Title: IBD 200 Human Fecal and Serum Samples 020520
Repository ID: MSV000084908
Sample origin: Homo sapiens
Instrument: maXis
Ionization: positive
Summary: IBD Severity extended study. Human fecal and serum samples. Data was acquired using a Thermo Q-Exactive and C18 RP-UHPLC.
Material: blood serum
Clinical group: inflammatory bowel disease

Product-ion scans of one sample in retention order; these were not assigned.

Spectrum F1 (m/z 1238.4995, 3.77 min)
{740.284, 53}
{741.288, 21}
{869.322, 59}
{870.329, 20}
{926.343, 34}
{927.343, 25}
{1073.413, 100}
{1074.414, 65}
{1075.415, 25}
{1238.492, 62}

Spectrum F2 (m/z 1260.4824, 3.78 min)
{644.008, 11}
{1260.472, 100}

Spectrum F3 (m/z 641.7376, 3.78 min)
{120.083, 9}
{483.152, 6}
{556.184, 6}
{565.197, 26}
{565.691, 12}
{630.218, 6}
{638.722, 100}
{639.224, 78}
{639.728, 38}
{640.228, 19}

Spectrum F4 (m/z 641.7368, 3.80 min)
{448.151, 23}
{505.654, 23}
{556.188, 22}
{565.188, 31}
{565.682, 28}
{566.184, 34}
{638.721, 100}
{639.225, 83}
{639.723, 55}
{640.216, 31}

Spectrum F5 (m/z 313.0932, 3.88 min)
{92.052, 44}
{108.046, 69}
{141.056, 9}
{154.063, 15}
{156.013, 28}
{156.079, 100}
{157.082, 9}
{173.061, 15}
{218.027, 7}
{245.105, 8}

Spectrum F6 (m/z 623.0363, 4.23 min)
{393.973, 17}
{413.978, 6}
{415.974, 10}
{455.990, 13}
{475.993, 17}
{477.991, 25}
{540.006, 79}
{541.011, 6}
{558.017, 27}
{623.032, 100}

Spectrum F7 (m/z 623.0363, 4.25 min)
{331.957, 6}
{393.972, 11}
{413.979, 7}
{415.976, 11}
{455.989, 13}
{475.994, 16}
{477.988, 30}
{540.006, 77}
{558.018, 20}
{623.031, 100}

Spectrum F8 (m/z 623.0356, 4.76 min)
{393.973, 10}
{413.979, 9}
{415.972, 10}
{455.990, 17}
{475.994, 16}
{477.990, 29}
{540.006, 75}
{541.008, 8}
{558.017, 30}
{623.032, 100}

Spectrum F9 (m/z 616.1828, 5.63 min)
{393.966, 3}
{498.164, 3}
{540.003, 8}
{543.145, 5}
{555.174, 3}
{557.166, 38}
{558.019, 3}
{558.169, 12}
{614.181, 5}
{616.177, 100}

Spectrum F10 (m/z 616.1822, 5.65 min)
{413.976, 1}
{477.993, 2}
{498.156, 1}
{540.008, 6}
{557.163, 33}
{558.005, 2}
{558.170, 13}
{559.173, 3}
{614.177, 8}
{616.177, 100}

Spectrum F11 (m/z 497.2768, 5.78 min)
{265.113, 4}
{269.140, 8}
{308.944, 4}
{309.170, 6}
{340.008, 4}
{437.195, 25}
{438.195, 7}
{453.152, 5}
{472.180, 4}
{497.274, 100}

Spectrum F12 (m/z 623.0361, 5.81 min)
{393.973, 18}
{413.981, 7}
{415.974, 10}
{455.989, 13}
{475.992, 17}
{477.991, 25}
{540.007, 79}
{541.008, 8}
{558.018, 30}
{623.032, 100}

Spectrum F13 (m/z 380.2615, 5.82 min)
{82.068, 17}
{93.074, 4}
{96.082, 8}
{97.103, 4}
{192.893, 3}
{209.047, 5}
{260.890, 3}
{262.254, 10}
{264.270, 100}
{265.276, 15}

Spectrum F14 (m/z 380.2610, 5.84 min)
{81.073, 3}
{82.067, 20}
{93.071, 6}
{96.082, 8}
{121.102, 6}
{138.969, 3}
{264.270, 100}
{265.273, 19}
{266.288, 4}
{301.003, 3}

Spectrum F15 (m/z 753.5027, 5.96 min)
{104.108, 4}
{184.077, 100}
{753.498, 55}

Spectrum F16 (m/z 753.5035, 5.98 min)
{104.113, 3}
{184.075, 100}
{471.731, 3}
{753.502, 64}

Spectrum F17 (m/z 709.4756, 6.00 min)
{311.074, 4}
{709.469, 100}

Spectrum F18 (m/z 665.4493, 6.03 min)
{115.965, 3}
{273.982, 4}
{527.768, 4}
{665.442, 100}

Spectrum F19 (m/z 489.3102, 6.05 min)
{86.098, 11}
{104.110, 28}
{125.004, 9}
{125.100, 2}
{171.105, 3}
{184.076, 100}
{215.129, 5}
{257.177, 5}
{311.258, 6}
{476.311, 3}

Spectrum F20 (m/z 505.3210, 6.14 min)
{147.105, 5}
{361.278, 5}
{502.319, 8}
{503.309, 5}
{505.319, 100}

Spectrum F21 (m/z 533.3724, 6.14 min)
{131.082, 5}
{406.317, 5}
{499.134, 5}
{533.369, 100}

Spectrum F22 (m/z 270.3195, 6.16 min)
{102.130, 16}
{114.130, 9}
{118.919, 7}
{136.932, 11}
{140.920, 5}
{149.100, 5}
{184.209, 16}
{186.223, 63}
{187.226, 12}
{270.318, 100}

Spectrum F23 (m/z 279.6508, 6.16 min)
{86.098, 25}
{104.108, 19}
{112.993, 23}
{125.003, 71}
{136.933, 19}
{162.948, 18}
{166.064, 14}
{180.959, 20}
{184.074, 100}
{240.101, 69}

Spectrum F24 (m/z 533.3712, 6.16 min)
{104.110, 15}
{184.074, 7}
{299.143, 5}
{372.823, 5}
{483.240, 6}
{533.367, 100}

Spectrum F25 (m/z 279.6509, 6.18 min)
{86.097, 28}
{104.109, 20}
{112.993, 24}
{125.001, 64}
{136.933, 15}
{162.949, 21}
{180.959, 16}
{181.028, 23}
{184.076, 100}
{240.100, 53}

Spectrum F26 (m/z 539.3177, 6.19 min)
{104.109, 8}
{146.984, 40}
{184.075, 28}
{240.101, 6}
{337.275, 25}
{338.276, 4}
{359.258, 6}
{483.249, 100}
{484.249, 17}
{539.311, 13}

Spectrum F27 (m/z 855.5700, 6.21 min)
{104.108, 19}
{622.031, 9}
{855.561, 100}

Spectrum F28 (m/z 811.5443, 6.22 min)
{86.098, 4}
{104.110, 11}
{184.075, 100}
{185.078, 13}
{794.825, 3}
{809.590, 3}
{811.536, 63}

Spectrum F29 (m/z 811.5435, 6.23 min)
{99.988, 4}
{103.074, 5}
{184.075, 96}
{185.081, 10}
{700.974, 5}
{809.527, 4}
{811.539, 100}

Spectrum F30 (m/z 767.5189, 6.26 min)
{104.109, 25}
{184.078, 7}
{483.247, 3}
{507.232, 6}
{520.333, 4}
{521.338, 3}
{539.319, 4}
{542.321, 8}
{543.323, 5}
{767.509, 100}

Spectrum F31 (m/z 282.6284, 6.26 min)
{86.098, 24}
{104.108, 45}
{112.017, 18}
{112.993, 74}
{125.001, 23}
{136.932, 40}
{162.950, 42}
{180.960, 18}
{184.075, 100}
{185.080, 36}

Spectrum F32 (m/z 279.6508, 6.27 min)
{86.098, 16}
{104.109, 46}
{112.993, 50}
{125.001, 25}
{136.933, 23}
{162.949, 33}
{180.959, 19}
{184.075, 100}
{192.958, 20}
{240.102, 16}

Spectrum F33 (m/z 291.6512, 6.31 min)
{86.098, 16}
{104.109, 57}
{112.992, 47}
{125.001, 19}
{136.933, 43}
{158.042, 12}
{162.948, 42}
{180.958, 17}
{184.075, 100}
{240.102, 14}

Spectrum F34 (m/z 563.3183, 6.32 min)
{90.977, 5}
{104.110, 36}
{184.078, 9}
{186.121, 4}
{203.161, 6}
{337.211, 5}
{346.973, 5}
{507.250, 100}
{508.261, 15}
{561.645, 5}

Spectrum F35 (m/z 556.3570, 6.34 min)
{300.914, 5}
{495.255, 5}
{554.353, 7}
{556.351, 100}

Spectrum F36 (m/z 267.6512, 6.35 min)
{86.098, 28}
{104.108, 28}
{112.993, 22}
{125.002, 51}
{135.925, 12}
{136.931, 16}
{162.949, 28}
{166.067, 17}
{184.075, 100}
{240.101, 41}

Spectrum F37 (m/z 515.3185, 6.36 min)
{86.099, 11}
{104.109, 12}
{146.984, 45}
{184.076, 11}
{240.104, 9}
{313.276, 48}
{459.249, 100}
{460.251, 15}
{512.826, 11}
{515.316, 14}

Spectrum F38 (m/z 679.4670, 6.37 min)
{104.109, 4}
{146.989, 3}
{184.077, 4}
{240.104, 4}
{459.244, 4}
{478.269, 3}
{679.460, 100}

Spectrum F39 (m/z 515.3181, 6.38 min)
{86.100, 9}
{104.109, 16}
{146.983, 48}
{184.076, 22}
{313.276, 49}
{459.249, 100}
{460.252, 15}
{512.326, 41}
{512.830, 44}
{513.324, 18}

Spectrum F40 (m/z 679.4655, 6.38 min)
{184.076, 4}
{288.038, 3}
{542.330, 5}
{679.461, 100}

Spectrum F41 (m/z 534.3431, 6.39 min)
{89.061, 5}
{330.913, 5}
{492.231, 4}
{514.678, 4}
{531.329, 5}
{531.828, 5}
{532.390, 4}
{534.338, 100}

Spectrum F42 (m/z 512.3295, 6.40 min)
{89.061, 4}
{104.108, 5}
{184.076, 9}
{185.074, 4}
{359.284, 4}
{449.040, 4}
{509.833, 5}
{512.325, 100}

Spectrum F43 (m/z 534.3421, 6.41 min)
{262.926, 5}
{429.092, 5}
{534.338, 100}

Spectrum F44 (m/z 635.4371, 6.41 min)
{123.082, 5}
{133.090, 4}
{298.899, 6}
{363.306, 4}
{473.491, 4}
{475.209, 6}
{635.436, 100}

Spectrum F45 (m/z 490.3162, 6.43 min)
{89.061, 6}
{133.084, 5}
{220.936, 5}
{242.893, 4}
{310.919, 4}
{365.149, 6}
{490.312, 100}

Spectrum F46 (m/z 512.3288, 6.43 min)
{89.060, 4}
{104.109, 6}
{184.073, 5}
{437.296, 4}
{468.366, 7}
{478.341, 4}
{509.348, 4}
{509.821, 6}
{512.325, 100}

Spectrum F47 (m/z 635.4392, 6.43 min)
{104.110, 5}
{328.076, 5}
{457.204, 5}
{475.215, 10}
{502.344, 5}
{552.363, 6}
{635.437, 100}

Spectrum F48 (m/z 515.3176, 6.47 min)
{86.098, 5}
{104.109, 72}
{146.983, 6}
{313.276, 9}
{459.249, 100}
{460.253, 17}
{478.331, 10}
{485.777, 10}
{486.281, 5}
{515.314, 24}

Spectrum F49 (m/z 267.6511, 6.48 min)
{86.098, 16}
{104.109, 72}
{112.994, 51}
{125.002, 20}
{136.933, 25}
{162.949, 35}
{180.959, 23}
{184.074, 100}
{192.959, 18}
{210.971, 19}

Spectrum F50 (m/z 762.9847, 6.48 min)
{104.109, 57}
{184.075, 88}
{185.077, 12}
{515.315, 18}
{515.813, 11}
{518.323, 100}
{519.326, 20}
{759.573, 39}
{760.581, 47}
{762.978, 52}

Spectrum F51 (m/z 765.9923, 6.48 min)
{104.109, 41}
{459.251, 10}
{496.344, 10}
{515.316, 18}
{515.815, 5}
{518.322, 100}
{519.326, 28}
{762.979, 35}
{763.479, 33}
{763.979, 15}

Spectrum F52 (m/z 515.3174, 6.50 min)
{86.098, 4}
{104.109, 57}
{146.983, 5}
{313.280, 4}
{459.250, 100}
{460.254, 15}
{478.331, 6}
{485.776, 6}
{499.325, 4}
{515.316, 8}

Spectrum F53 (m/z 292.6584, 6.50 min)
{86.098, 17}
{104.109, 31}
{112.993, 55}
{125.001, 14}
{136.933, 13}
{162.949, 27}
{166.064, 12}
{180.959, 20}
{184.076, 100}
{240.102, 17}

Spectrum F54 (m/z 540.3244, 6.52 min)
{104.109, 27}
{146.985, 20}
{184.077, 15}
{240.105, 8}
{339.287, 24}
{361.276, 6}
{485.268, 100}
{511.285, 10}
{538.298, 8}
{540.325, 26}

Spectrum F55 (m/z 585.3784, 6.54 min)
{89.061, 7}
{101.098, 12}
{229.153, 5}
{518.323, 6}
{519.258, 5}
{564.829, 6}
{583.282, 6}
{583.347, 49}
{585.372, 100}

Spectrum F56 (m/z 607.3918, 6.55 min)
{81.076, 35}
{104.109, 59}
{133.087, 48}
{231.160, 29}
{319.213, 40}
{445.204, 35}
{505.282, 30}
{544.337, 100}
{560.298, 55}
{604.876, 60}

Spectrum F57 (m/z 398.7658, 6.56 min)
{86.098, 17}
{125.002, 14}
{163.017, 16}
{319.195, 100}
{320.202, 20}
{321.216, 23}
{337.206, 70}
{338.211, 25}
{355.215, 12}
{379.317, 14}

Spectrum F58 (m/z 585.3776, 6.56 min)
{133.091, 4}
{582.361, 4}
{582.867, 6}
{583.345, 14}
{585.372, 100}

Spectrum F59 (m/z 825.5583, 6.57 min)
{104.109, 6}
{184.077, 13}
{478.329, 5}
{727.015, 3}
{823.690, 3}
{825.558, 100}

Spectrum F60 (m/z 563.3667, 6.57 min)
{89.062, 6}
{101.061, 4}
{101.098, 7}
{133.085, 4}
{147.105, 5}
{390.195, 4}
{475.226, 9}
{560.367, 5}
{561.361, 4}
{563.360, 100}

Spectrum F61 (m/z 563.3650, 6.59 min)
{103.076, 4}
{133.087, 7}
{288.924, 4}
{475.211, 12}
{476.216, 4}
{478.327, 5}
{518.262, 6}
{560.350, 7}
{561.845, 4}
{563.358, 100}

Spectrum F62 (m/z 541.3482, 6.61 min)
{86.098, 4}
{104.109, 36}
{105.115, 2}
{146.986, 3}
{339.292, 3}
{485.266, 100}
{486.270, 12}
{504.349, 5}
{541.345, 47}

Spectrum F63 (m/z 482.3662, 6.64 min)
{86.099, 22}
{104.110, 100}
{125.003, 34}
{166.066, 10}
{181.030, 10}
{184.076, 68}
{185.080, 6}
{240.102, 13}
{480.351, 20}
{482.364, 10}

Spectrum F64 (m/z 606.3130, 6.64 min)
{104.110, 100}
{475.219, 17}
{485.266, 22}
{486.273, 16}
{504.277, 44}
{508.762, 14}
{544.339, 15}
{560.307, 36}
{561.312, 21}
{606.315, 35}

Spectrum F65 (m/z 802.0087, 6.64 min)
{104.110, 100}
{184.080, 14}
{218.186, 7}
{522.364, 9}
{541.341, 10}
{541.837, 11}
{544.343, 98}
{545.346, 36}
{798.637, 6}
{802.005, 33}

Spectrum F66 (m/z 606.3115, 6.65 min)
{104.110, 100}
{339.224, 12}
{457.209, 12}
{475.220, 16}
{485.262, 11}
{486.269, 18}
{504.283, 24}
{505.294, 11}
{560.309, 14}
{606.314, 13}

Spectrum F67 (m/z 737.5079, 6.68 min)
{184.074, 52}
{185.078, 4}
{601.941, 4}
{734.555, 6}
{735.456, 5}
{737.502, 100}

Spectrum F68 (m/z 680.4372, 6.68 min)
{90.978, 7}
{104.109, 16}
{133.088, 12}
{452.056, 6}
{544.340, 7}
{609.124, 6}
{622.036, 6}
{677.437, 7}
{678.376, 6}
{680.427, 100}

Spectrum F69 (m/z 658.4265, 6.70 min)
{103.075, 5}
{104.107, 6}
{133.088, 7}
{144.086, 5}
{159.137, 6}
{288.057, 5}
{570.301, 6}
{616.286, 6}
{655.910, 6}
{658.418, 100}

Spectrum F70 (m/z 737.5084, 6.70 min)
{184.076, 75}
{185.072, 7}
{599.504, 6}
{619.414, 5}
{735.564, 7}
{737.504, 100}

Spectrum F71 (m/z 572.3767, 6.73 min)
{86.098, 9}
{104.109, 43}
{184.075, 100}
{185.077, 9}
{313.135, 6}
{483.227, 8}
{554.363, 7}
{569.296, 16}
{570.302, 9}
{572.373, 20}

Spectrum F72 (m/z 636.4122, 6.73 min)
{133.088, 6}
{193.198, 5}
{216.137, 4}
{266.058, 4}
{280.763, 4}
{314.288, 4}
{372.900, 4}
{455.476, 4}
{499.313, 4}
{636.404, 100}

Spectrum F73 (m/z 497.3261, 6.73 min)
{104.109, 17}
{133.087, 12}
{184.076, 56}
{257.802, 5}
{319.231, 7}
{360.969, 6}
{478.325, 10}
{479.324, 6}
{495.814, 8}
{497.322, 100}

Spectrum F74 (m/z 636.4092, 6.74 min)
{184.077, 6}
{450.740, 4}
{634.281, 4}
{636.405, 100}

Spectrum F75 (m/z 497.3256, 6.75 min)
{104.109, 20}
{131.007, 6}
{184.075, 38}
{352.352, 5}
{396.723, 5}
{456.246, 5}
{478.329, 5}
{478.760, 5}
{495.305, 6}
{497.323, 100}

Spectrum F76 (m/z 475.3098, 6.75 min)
{95.087, 7}
{441.284, 7}
{472.304, 8}
{473.256, 6}
{473.290, 5}
{475.310, 100}

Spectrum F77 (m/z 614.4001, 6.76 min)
{87.048, 80}
{203.171, 69}
{482.003, 53}
{544.337, 100}
{578.916, 76}
{612.721, 53}

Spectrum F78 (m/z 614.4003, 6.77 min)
{101.097, 4}
{103.078, 4}
{133.086, 10}
{177.111, 4}
{233.178, 3}
{414.898, 3}
{545.358, 4}
{611.904, 5}
{614.393, 100}

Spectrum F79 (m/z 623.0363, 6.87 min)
{283.024, 10}
{393.970, 13}
{415.973, 14}
{455.986, 13}
{475.996, 14}
{477.988, 25}
{540.007, 79}
{541.014, 10}
{558.016, 26}
{623.032, 100}

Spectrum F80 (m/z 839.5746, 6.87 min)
{184.075, 40}
{576.514, 10}
{577.517, 9}
{586.307, 7}
{597.489, 8}
{721.473, 7}
{780.545, 22}
{782.557, 8}
{836.624, 15}
{839.567, 100}

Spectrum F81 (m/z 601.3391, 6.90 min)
{71.089, 8}
{98.986, 5}
{104.110, 5}
{155.014, 15}
{262.921, 4}
{267.264, 4}
{341.309, 100}
{342.308, 28}
{518.719, 4}
{599.379, 4}

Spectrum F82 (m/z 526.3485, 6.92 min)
{89.062, 21}
{133.086, 26}
{158.104, 24}
{184.074, 100}
{321.107, 22}
{337.212, 21}
{341.307, 42}
{523.339, 28}
{524.385, 27}
{524.657, 28}

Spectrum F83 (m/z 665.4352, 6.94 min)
{89.061, 10}
{133.088, 7}
{159.142, 7}
{177.112, 5}
{189.149, 7}
{546.354, 6}
{576.510, 7}
{663.415, 9}
{665.428, 100}

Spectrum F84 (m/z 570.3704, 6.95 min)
{184.076, 21}
{229.145, 20}
{257.178, 32}
{427.275, 28}
{485.310, 37}
{513.336, 33}
{514.346, 19}
{567.353, 99}
{568.357, 44}
{570.364, 100}

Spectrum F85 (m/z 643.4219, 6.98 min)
{89.061, 6}
{101.063, 6}
{104.112, 7}
{133.090, 8}
{546.361, 6}
{643.417, 100}

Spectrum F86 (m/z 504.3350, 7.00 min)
{89.061, 6}
{176.993, 5}
{229.166, 5}
{443.261, 6}
{445.264, 6}
{461.270, 44}
{462.280, 7}
{482.777, 5}
{502.318, 5}
{504.332, 100}

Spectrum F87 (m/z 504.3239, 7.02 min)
{164.012, 5}
{298.898, 4}
{341.301, 8}
{443.256, 14}
{444.254, 7}
{461.266, 100}
{462.268, 19}
{501.311, 5}
{502.337, 4}
{504.322, 90}

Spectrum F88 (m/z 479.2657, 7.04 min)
{85.100, 7}
{124.016, 4}
{310.309, 8}
{337.205, 6}
{341.305, 40}
{342.318, 4}
{379.210, 3}
{459.218, 3}
{477.261, 5}
{479.264, 100}

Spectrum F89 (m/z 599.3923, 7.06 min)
{104.110, 43}
{133.089, 6}
{147.105, 8}
{189.149, 6}
{264.279, 6}
{469.014, 5}
{510.772, 7}
{546.362, 16}
{599.387, 100}

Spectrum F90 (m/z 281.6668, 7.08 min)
{86.098, 21}
{104.108, 50}
{112.993, 54}
{118.923, 12}
{125.001, 12}
{136.933, 19}
{162.949, 32}
{180.958, 22}
{184.075, 100}
{210.970, 13}

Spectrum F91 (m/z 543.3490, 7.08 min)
{86.098, 4}
{104.109, 67}
{105.113, 4}
{341.308, 7}
{487.280, 100}
{488.284, 15}
{506.359, 7}
{513.809, 7}
{514.311, 4}
{543.346, 22}

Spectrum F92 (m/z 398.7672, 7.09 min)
{86.098, 32}
{163.017, 27}
{295.195, 17}
{313.206, 24}
{319.196, 100}
{320.200, 25}
{321.214, 24}
{337.206, 92}
{338.206, 29}
{339.220, 34}

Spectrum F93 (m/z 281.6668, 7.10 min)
{104.109, 80}
{112.993, 87}
{125.003, 22}
{131.003, 24}
{136.933, 36}
{162.947, 54}
{180.959, 19}
{184.075, 100}
{192.961, 19}
{210.967, 19}

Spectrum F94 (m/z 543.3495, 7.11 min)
{86.098, 5}
{104.109, 45}
{105.113, 3}
{146.983, 3}
{341.305, 3}
{487.280, 100}
{488.284, 14}
{506.360, 4}
{513.817, 4}
{543.344, 18}

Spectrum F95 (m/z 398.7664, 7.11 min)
{86.099, 20}
{125.002, 14}
{163.016, 17}
{313.206, 14}
{319.196, 100}
{320.200, 29}
{321.208, 12}
{337.205, 94}
{338.211, 16}
{339.222, 22}

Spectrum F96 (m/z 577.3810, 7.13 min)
{104.110, 5}
{143.112, 3}
{419.238, 4}
{434.864, 3}
{577.375, 100}

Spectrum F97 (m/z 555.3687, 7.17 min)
{89.061, 6}
{191.128, 5}
{205.150, 9}
{379.204, 5}
{552.289, 6}
{555.362, 100}

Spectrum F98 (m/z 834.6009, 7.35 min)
{184.076, 100}
{502.334, 17}
{575.500, 18}
{649.516, 20}
{773.510, 14}
{775.530, 17}
{780.549, 20}
{832.490, 15}
{832.577, 22}
{834.606, 19}

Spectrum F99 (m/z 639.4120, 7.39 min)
{89.061, 4}
{184.076, 4}
{203.169, 3}
{283.265, 4}
{450.281, 3}
{569.318, 3}
{639.406, 100}

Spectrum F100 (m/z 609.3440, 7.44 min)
{115.079, 2}
{184.077, 2}
{528.730, 2}
{606.389, 6}
{606.900, 3}
{607.327, 4}
{607.391, 2}
{609.341, 100}
